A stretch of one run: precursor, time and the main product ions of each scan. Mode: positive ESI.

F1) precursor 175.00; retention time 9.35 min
162.102, int 314
160.076, int 299
138.993, int 226
138.128, int 1000
134.096, int 305
132.081, int 300
123.080, int 304
121.065, int 271
119.086, int 229
109.065, int 648
107.087, int 469
105.071, int 424
105.046, int 230
98.100, int 229
97.068, int 375
95.090, int 398
95.053, int 611
93.074, int 593
91.059, int 844
89.045, int 246
83.093, int 649
83.057, int 247
81.077, int 841
79.059, int 652
77.041, int 278
72.044, int 295
71.049, int 322
69.070, int 285
67.054, int 447
65.039, int 685
63.929, int 340
56.050, int 781
55.055, int 768
55.018, int 287
53.039, int 410
51.023, int 375

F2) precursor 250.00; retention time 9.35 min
196.169, int 140
177.091, int 72
176.107, int 91
151.075, int 91
149.096, int 80
138.128, int 157
135.080, int 78
128.062, int 99
123.080, int 93
121.065, int 80
119.086, int 73
115.054, int 163
109.065, int 124
107.087, int 98
105.071, int 107
105.046, int 111
103.057, int 71
99.047, int 144
97.068, int 96
95.090, int 73
95.053, int 282
93.074, int 119
91.059, int 333
85.072, int 156
83.057, int 72
81.077, int 108
79.059, int 189
77.041, int 116
71.049, int 83
67.054, int 100
65.039, int 220
59.061, int 1000
56.050, int 72
55.055, int 131
55.018, int 99
53.039, int 172

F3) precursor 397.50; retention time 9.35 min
327.201, int 26
177.112, int 61
133.086, int 254
95.053, int 21
91.059, int 45
89.066, int 350
79.059, int 30
60.064, int 22
59.061, int 1000

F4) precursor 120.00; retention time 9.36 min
118.086, int 215
110.060, int 99
106.949, int 60
106.066, int 70
105.071, int 92
105.046, int 119
100.079, int 157
98.988, int 66
96.049, int 127
95.090, int 89
95.053, int 204
94.069, int 71
93.074, int 97
91.059, int 479
81.077, int 222
80.054, int 70
79.059, int 385
69.070, int 112
69.034, int 79
67.054, int 314
65.039, int 223
64.927, int 69
63.929, int 80
62.929, int 141
60.045, int 1000
59.073, int 268
58.065, int 373
58.029, int 76
57.070, int 93
56.050, int 63
55.055, int 287
55.018, int 135
53.039, int 177
53.003, int 74
51.023, int 111
50.015, int 97

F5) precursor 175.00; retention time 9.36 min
162.102, int 318
160.076, int 295
138.128, int 1000
134.096, int 271
132.081, int 310
123.080, int 286
121.065, int 270
119.086, int 233
115.054, int 237
109.101, int 239
109.065, int 775
107.087, int 460
105.071, int 447
105.046, int 257
97.068, int 401
95.090, int 344
95.053, int 648
93.074, int 585
91.059, int 825
89.045, int 269
83.093, int 605
81.077, int 808
79.059, int 634
77.041, int 293
73.076, int 235
72.044, int 284
71.049, int 305
69.070, int 260
67.054, int 445
65.039, int 594
63.929, int 373
56.050, int 692
55.055, int 702
55.018, int 253
53.039, int 414
51.023, int 364

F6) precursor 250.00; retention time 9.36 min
196.170, int 157
177.091, int 70
176.107, int 86
163.075, int 68
151.075, int 104
149.096, int 77
138.128, int 172
135.080, int 75
128.062, int 90
125.060, int 71
123.080, int 88
121.065, int 85
115.054, int 162
113.060, int 69
109.065, int 124
107.087, int 89
105.071, int 100
105.046, int 108
99.047, int 140
97.068, int 93
95.090, int 81
95.053, int 259
93.074, int 115
91.059, int 306
85.072, int 144
83.057, int 71
81.077, int 102
79.059, int 178
77.041, int 101
71.049, int 74
67.054, int 98
65.039, int 201
59.061, int 1000
55.055, int 127
55.018, int 81
53.039, int 138

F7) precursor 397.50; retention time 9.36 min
177.112, int 37
133.086, int 165
105.071, int 20
95.053, int 21
91.059, int 45
89.066, int 231
79.059, int 32
67.054, int 20
60.064, int 23
59.061, int 1000

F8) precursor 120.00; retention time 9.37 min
118.086, int 190
110.060, int 94
106.066, int 66
105.071, int 98
105.046, int 109
100.079, int 136
98.987, int 53
96.049, int 116
95.090, int 78
95.053, int 193
93.074, int 89
91.059, int 433
81.077, int 216
80.054, int 60
79.059, int 346
71.049, int 66
70.065, int 55
69.070, int 124
69.034, int 74
67.054, int 350
65.039, int 203
63.929, int 79
62.929, int 105
60.045, int 1000
59.073, int 238
59.061, int 58
58.065, int 344
58.029, int 76
57.070, int 104
56.050, int 70
55.055, int 314
55.018, int 140
53.039, int 148
53.003, int 74
51.023, int 107
50.015, int 104

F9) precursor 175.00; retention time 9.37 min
165.139, int 268
162.103, int 326
160.076, int 296
140.991, int 255
138.993, int 612
138.128, int 1000
134.096, int 348
132.081, int 343
123.080, int 288
121.065, int 268
109.101, int 255
109.065, int 877
107.087, int 464
105.071, int 426
97.068, int 408
95.090, int 434
95.053, int 637
93.074, int 554
91.059, int 881
89.045, int 276
83.093, int 595
83.057, int 274
81.077, int 854
79.059, int 659
72.044, int 294
71.049, int 347
69.070, int 278
67.054, int 475
65.039, int 577
63.929, int 328
62.929, int 335
56.050, int 716
55.055, int 673
55.018, int 270
53.039, int 430
51.023, int 394

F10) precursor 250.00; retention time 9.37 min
196.170, int 127
176.107, int 64
151.075, int 104
149.096, int 64
138.128, int 143
135.080, int 73
128.062, int 84
125.060, int 67
123.080, int 83
121.065, int 81
119.086, int 71
115.054, int 154
113.060, int 64
111.044, int 68
109.065, int 111
107.087, int 94
105.071, int 97
105.046, int 97
99.047, int 139
97.068, int 92
95.090, int 79
95.053, int 263
93.074, int 113
91.059, int 297
85.072, int 136
83.057, int 69
81.077, int 101
79.059, int 177
77.041, int 100
71.049, int 70
67.054, int 106
65.039, int 200
59.061, int 1000
55.055, int 126
55.018, int 82
53.039, int 148

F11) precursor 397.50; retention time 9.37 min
177.112, int 31
133.086, int 143
105.071, int 22
95.053, int 21
91.059, int 46
89.066, int 199
79.059, int 30
67.054, int 21
60.064, int 23
59.061, int 1000

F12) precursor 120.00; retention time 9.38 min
118.086, int 190
110.060, int 95
109.065, int 51
106.066, int 83
105.071, int 100
105.046, int 115
100.079, int 164
98.988, int 52
96.049, int 106
95.090, int 80
95.053, int 194
94.069, int 73
93.074, int 81
91.059, int 430
81.077, int 219
80.054, int 65
79.059, int 387
71.049, int 59
69.070, int 140
69.034, int 72
67.054, int 376
65.039, int 217
63.929, int 89
62.929, int 80
60.045, int 1000
59.073, int 244
58.065, int 335
58.029, int 93
57.070, int 151
56.050, int 70
55.055, int 309
55.018, int 148
53.039, int 164
53.003, int 84
51.023, int 124
50.015, int 114

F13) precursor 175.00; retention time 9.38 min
162.102, int 348
160.076, int 337
147.079, int 273
138.993, int 386
138.128, int 1000
134.096, int 308
132.081, int 397
123.080, int 324
121.065, int 315
119.086, int 318
109.101, int 326
109.065, int 972
107.087, int 533
105.071, int 537
105.046, int 286
97.068, int 495
95.090, int 495
95.053, int 718
93.074, int 591
91.059, int 998
89.045, int 295
83.093, int 539
81.077, int 880
79.059, int 736
77.041, int 347
72.044, int 333
71.049, int 377
69.070, int 322
67.054, int 569
65.039, int 761
63.929, int 416
56.050, int 731
55.055, int 692
55.018, int 314
53.039, int 475
51.023, int 434

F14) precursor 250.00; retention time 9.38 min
196.170, int 119
163.075, int 66
151.075, int 104
149.096, int 69
138.128, int 125
135.080, int 86
128.062, int 98
125.060, int 77
123.080, int 97
121.065, int 89
119.086, int 82
115.054, int 179
109.065, int 127
107.087, int 101
105.071, int 106
105.046, int 120
103.057, int 68
99.047, int 146
97.068, int 85
95.090, int 85
95.053, int 286
93.074, int 119
91.059, int 352
85.072, int 134
83.057, int 76
81.077, int 116
79.059, int 202
77.041, int 121
71.049, int 78
67.054, int 100
65.039, int 229
59.061, int 1000
55.055, int 139
55.018, int 93
53.039, int 183
51.023, int 75

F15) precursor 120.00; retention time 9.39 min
118.086, int 225
110.060, int 99
106.066, int 89
105.071, int 98
105.046, int 130
100.079, int 162
98.988, int 59
96.049, int 119
95.090, int 93
95.053, int 200
94.069, int 77
93.074, int 87
91.059, int 518
81.077, int 259
80.054, int 79
79.059, int 437
74.096, int 58
71.049, int 57
69.070, int 173
69.034, int 78
67.054, int 450
65.039, int 266
63.929, int 87
62.929, int 114
60.045, int 1000
59.073, int 286
58.065, int 378
58.029, int 102
57.070, int 227
56.050, int 77
55.055, int 349
55.018, int 172
53.039, int 195
53.003, int 101
51.023, int 128
50.015, int 118

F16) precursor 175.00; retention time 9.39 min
165.139, int 311
162.102, int 366
160.076, int 325
138.993, int 329
138.128, int 996
136.076, int 302
134.096, int 363
132.081, int 374
123.080, int 379
121.065, int 321
119.086, int 314
109.101, int 357
109.065, int 1000
107.087, int 581
105.071, int 587
105.046, int 321
97.068, int 462
95.090, int 483
95.053, int 716
93.074, int 688
91.059, int 957
89.045, int 306
83.093, int 545
81.077, int 899
79.059, int 774
77.041, int 321
72.044, int 337
71.049, int 417
67.054, int 524
65.039, int 780
63.929, int 413
56.050, int 705
55.055, int 668
55.018, int 313
53.039, int 519
51.023, int 495

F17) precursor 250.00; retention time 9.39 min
196.169, int 123
163.075, int 67
151.075, int 93
149.096, int 67
138.128, int 137
135.080, int 87
128.062, int 89
125.060, int 72
123.080, int 90
121.065, int 89
119.086, int 77
115.054, int 153
113.060, int 74
109.065, int 126
107.087, int 90
105.071, int 95
105.046, int 96
99.047, int 153
97.068, int 88
95.090, int 89
95.053, int 262
93.074, int 112
91.059, int 300
85.072, int 125
83.057, int 75
81.077, int 110
79.059, int 180
77.041, int 102
71.049, int 81
67.054, int 105
65.039, int 202
59.061, int 1000
55.055, int 119
55.018, int 84
53.039, int 148
51.023, int 65

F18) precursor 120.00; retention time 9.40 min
118.086, int 213
110.060, int 81
106.948, int 59
106.066, int 87
105.071, int 103
105.046, int 125
100.079, int 147
98.987, int 56
96.049, int 112
95.090, int 75
95.053, int 222
94.069, int 67
93.074, int 100
91.059, int 467
81.077, int 241
80.054, int 78
79.059, int 413
74.096, int 55
69.070, int 150
69.034, int 76
67.054, int 425
65.039, int 232
63.929, int 84
62.929, int 116
60.045, int 1000
59.073, int 267
58.065, int 367
58.029, int 81
57.070, int 281
56.050, int 68
55.055, int 313
55.018, int 174
53.039, int 183
53.003, int 101
51.023, int 127
50.015, int 126

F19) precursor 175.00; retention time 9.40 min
165.139, int 351
162.103, int 334
138.993, int 375
138.128, int 768
136.076, int 322
134.096, int 346
132.081, int 379
123.080, int 425
121.065, int 303
118.065, int 287
109.101, int 364
109.065, int 837
107.087, int 527
105.071, int 546
105.046, int 280
97.068, int 507
95.090, int 487
95.053, int 763
93.074, int 685
91.059, int 1000
89.045, int 354
83.093, int 538
81.077, int 832
79.059, int 778
77.041, int 334
72.044, int 314
71.049, int 372
69.070, int 303
67.054, int 604
65.039, int 766
63.929, int 441
56.050, int 612
55.055, int 763
55.018, int 314
53.039, int 499
51.023, int 542

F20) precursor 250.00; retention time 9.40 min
196.170, int 91
151.075, int 86
149.096, int 70
138.128, int 100
135.080, int 83
128.062, int 95
125.060, int 80
123.080, int 92
121.065, int 83
119.086, int 72
115.054, int 168
111.044, int 66
109.065, int 117
107.087, int 99
105.071, int 91
105.046, int 118
103.057, int 64
99.047, int 159
97.068, int 89
95.090, int 80
95.053, int 266
93.074, int 122
91.059, int 318
85.072, int 110
83.057, int 77
81.077, int 112
79.059, int 185
77.041, int 114
71.049, int 80
67.054, int 113
65.039, int 228
59.061, int 1000
55.055, int 135
55.018, int 91
53.039, int 172
51.023, int 81

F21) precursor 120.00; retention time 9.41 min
118.086, int 194
110.060, int 104
106.066, int 97
105.071, int 98
105.046, int 130
100.079, int 156
96.049, int 103
95.090, int 75
95.053, int 214
94.069, int 77
93.074, int 94
91.059, int 511
81.077, int 256
80.054, int 87
79.059, int 434
74.096, int 79
71.049, int 58
70.065, int 58
69.070, int 145
69.034, int 82
67.054, int 462
65.039, int 258
63.929, int 75
62.929, int 112
60.045, int 1000
59.073, int 244
58.065, int 359
58.029, int 90
57.070, int 317
56.050, int 72
55.055, int 315
55.018, int 178
53.039, int 188
53.003, int 106
51.023, int 110
50.015, int 119

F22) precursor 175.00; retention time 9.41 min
165.139, int 362
162.103, int 366
138.993, int 472
138.128, int 788
136.076, int 354
134.096, int 325
132.081, int 345
123.080, int 487
121.065, int 327
119.086, int 312
118.065, int 320
109.101, int 390
109.065, int 806
107.087, int 490
105.071, int 541
105.046, int 314
97.068, int 471
95.090, int 577
95.053, int 762
93.074, int 693
91.059, int 1000
83.093, int 478
83.057, int 300
81.077, int 818
79.059, int 730
72.044, int 297
71.049, int 400
69.070, int 349
67.054, int 588
65.039, int 711
63.929, int 409
56.050, int 583
55.055, int 684
55.018, int 317
53.039, int 466
51.023, int 468

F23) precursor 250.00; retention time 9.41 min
196.170, int 94
151.075, int 79
149.096, int 72
138.128, int 110
135.080, int 94
128.062, int 97
125.060, int 82
123.080, int 115
121.065, int 96
119.086, int 75
115.054, int 167
113.060, int 68
111.044, int 71
109.065, int 122
107.087, int 108
105.071, int 110
105.046, int 104
99.047, int 181
97.068, int 96
95.090, int 95
95.053, int 280
93.074, int 125
91.059, int 333
85.072, int 113
83.057, int 77
81.077, int 117
79.059, int 199
77.041, int 115
71.049, int 82
67.054, int 100
65.039, int 226
59.061, int 1000
55.055, int 135
55.018, int 96
53.039, int 160
51.023, int 76

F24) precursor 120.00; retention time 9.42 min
118.086, int 206
110.060, int 92
106.066, int 95
105.071, int 81
105.046, int 126
100.079, int 159
97.079, int 64
96.049, int 122
95.090, int 93
95.053, int 261
94.069, int 83
93.074, int 114
91.059, int 535
81.077, int 259
80.054, int 106
79.059, int 423
74.096, int 95
71.049, int 64
69.070, int 137
69.034, int 82
67.054, int 491
65.039, int 248
63.929, int 88
62.929, int 92
60.045, int 1000
59.073, int 277
58.065, int 366
58.029, int 104
57.070, int 373
57.034, int 63
55.055, int 328
55.018, int 198
53.039, int 195
53.003, int 100
51.023, int 129
50.015, int 125

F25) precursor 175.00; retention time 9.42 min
165.139, int 326
162.102, int 270
138.993, int 295
138.128, int 622
136.076, int 297
132.081, int 324
123.080, int 508
121.065, int 281
119.086, int 348
109.101, int 370
109.065, int 714
107.087, int 463
105.071, int 502
105.046, int 300
97.068, int 466
95.090, int 559
95.053, int 661
93.074, int 623
91.059, int 1000
89.045, int 285
83.093, int 515
83.057, int 271
81.077, int 824
79.059, int 646
77.041, int 331
72.044, int 284
71.049, int 327
69.070, int 280
67.054, int 595
65.039, int 763
63.929, int 396
56.050, int 482
55.055, int 671
55.018, int 282
53.039, int 477
51.023, int 544

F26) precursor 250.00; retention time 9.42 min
196.169, int 85
151.075, int 78
138.128, int 101
135.080, int 80
128.062, int 93
125.060, int 69
123.080, int 95
121.065, int 88
119.086, int 65
115.054, int 148
113.060, int 70
111.044, int 72
109.065, int 108
107.087, int 96
105.071, int 89
105.046, int 96
99.047, int 168
97.068, int 90
95.090, int 82
95.053, int 240
93.074, int 123
91.059, int 290
89.066, int 65
85.072, int 102
83.057, int 67
81.077, int 105
79.059, int 175
77.041, int 106
71.060, int 65
71.049, int 78
67.054, int 105
65.039, int 196
59.061, int 1000
55.055, int 114
55.018, int 77
53.039, int 161

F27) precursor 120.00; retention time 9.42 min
118.086, int 213
110.060, int 86
106.066, int 102
105.071, int 87
105.046, int 140
100.079, int 150
96.049, int 102
95.090, int 92
95.053, int 229
94.069, int 81
93.074, int 131
91.059, int 502
81.077, int 259
80.054, int 108
79.059, int 458
77.041, int 61
74.096, int 107
69.070, int 134
69.034, int 83
67.054, int 467
65.039, int 271
63.929, int 80
62.929, int 81
60.045, int 1000
59.073, int 262
58.065, int 355
58.029, int 81
57.070, int 454
57.034, int 63
56.050, int 69
55.055, int 329
55.018, int 186
53.039, int 204
53.003, int 116
51.023, int 148
50.015, int 145

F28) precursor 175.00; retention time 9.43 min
165.139, int 359
138.993, int 520
138.128, int 585
136.076, int 363
134.096, int 291
132.081, int 326
123.080, int 625
119.085, int 386
109.101, int 399
109.065, int 677
107.087, int 472
105.071, int 556
105.046, int 278
97.068, int 445
95.090, int 607
95.053, int 736
93.074, int 651
91.059, int 1000
89.045, int 296
83.093, int 629
81.077, int 912
79.059, int 737
77.041, int 305
72.044, int 281
71.060, int 325
71.049, int 324
69.070, int 307
67.054, int 619
65.039, int 642
63.929, int 325
62.929, int 310
56.050, int 514
55.055, int 722
55.018, int 277
53.039, int 450
51.023, int 451

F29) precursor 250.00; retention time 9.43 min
196.169, int 71
151.075, int 77
149.096, int 72
138.128, int 80
135.080, int 84
128.062, int 95
125.060, int 72
123.080, int 120
121.065, int 90
119.085, int 84
115.054, int 177
113.060, int 71
111.044, int 72
109.065, int 119
107.087, int 89
105.071, int 102
105.046, int 110
99.047, int 164
97.068, int 94
95.090, int 81
95.053, int 259
93.074, int 130
91.059, int 337
85.072, int 103
83.057, int 75
81.077, int 113
79.059, int 184
77.041, int 118
71.049, int 74
67.054, int 107
65.039, int 235
59.061, int 1000
55.055, int 135
55.018, int 98
53.039, int 166
51.023, int 76

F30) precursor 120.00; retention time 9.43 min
118.086, int 238
110.060, int 102
106.066, int 107
105.071, int 100
105.046, int 133
100.079, int 153
97.068, int 69
96.049, int 129
95.090, int 100
95.053, int 255
94.069, int 76
93.074, int 133
91.059, int 562
81.077, int 265
80.054, int 115
79.059, int 405
74.096, int 107
71.049, int 64
69.070, int 140
69.034, int 87
67.054, int 466
65.039, int 253
63.929, int 84
62.929, int 130
60.045, int 1000
59.073, int 294
58.065, int 365
58.029, int 98
57.070, int 443
56.050, int 63
55.055, int 332
55.018, int 202
53.039, int 219
53.003, int 123
51.023, int 157
50.015, int 149

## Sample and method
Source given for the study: Air samples (PM2.5)
Mass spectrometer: Q Exactive HF-X
This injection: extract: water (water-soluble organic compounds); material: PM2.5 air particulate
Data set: MCOH LC-Orbitrap HRMS ESI+ WSOC Dataset
